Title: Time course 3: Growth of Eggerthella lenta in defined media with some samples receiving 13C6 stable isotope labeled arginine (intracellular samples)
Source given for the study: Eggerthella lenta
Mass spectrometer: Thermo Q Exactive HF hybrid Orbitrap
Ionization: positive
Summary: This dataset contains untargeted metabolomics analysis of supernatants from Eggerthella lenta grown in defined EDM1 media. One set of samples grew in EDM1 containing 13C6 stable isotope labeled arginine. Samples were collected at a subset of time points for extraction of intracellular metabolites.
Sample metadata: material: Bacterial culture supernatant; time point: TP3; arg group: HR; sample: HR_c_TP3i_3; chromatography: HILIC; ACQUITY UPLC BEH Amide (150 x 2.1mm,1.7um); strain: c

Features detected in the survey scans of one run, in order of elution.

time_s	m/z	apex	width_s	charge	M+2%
408	144.0810	3.5e4	3	-	-
408	88.0888	3.5e4	5	-	-
408	111.0918	4.0e5	46	1	-
408	113.1074	2.1e5	113	-	-
408	203.2235	1.6e5	9	-	-
408	208.1809	1.4e5	44	-	-
408	170.1289	1.2e5	43	-	-
408	180.1498	5.3e4	36	-	-
408	143.1543	4.6e4	39	-	-
409	103.0543	5.1e5	3	1	-
409	131.0492	1.7e5	2	-	-
409	409.9208	1.3e5	2	-	-
409	149.0599	1.2e5	4	-	-
409	107.0493	1.1e5	4	-	-
409	325.9598	9.0e4	3	-	-
409	167.0834	7.9e4	3	-	-
409	91.0543	6.6e4	6	-	-
410	78.0422	3.4e4	5	-	-
411	380.2181	1.4e5	4	-	-
411	247.0579	1.4e5	5	-	-
411	213.2074	6.2e4	3	-	-
411	209.1020	6.1e4	5	-	-
411	129.1217	3.8e4	70	-	-
411	796.6131	3.8e4	4	-	-
411	208.8844	1.9e5	7	-	-
411	79.9897	9.1e4	4	-	-
411	376.8070	5.9e4	6	-	-
411	63.0104	4.7e4	6	-	-
412	234.1258	4.1e5	6	1	-
412	458.7701	2.2e5	7	-	-
412	542.7318	2.2e5	6	-	-
412	214.0288	1.6e5	4	-	-
412	544.7300	1.2e5	6	-	-
412	626.6933	9.7e4	6	-	-
412	236.1407	9.6e4	6	-	-
412	214.1188	9.4e4	5	-	-
412	201.0886	7.6e4	6	-	-
412	156.0422	6.4e4	7	-	-
412	628.6916	6.1e4	6	-	-
412	197.1678	5.8e4	15	-	-
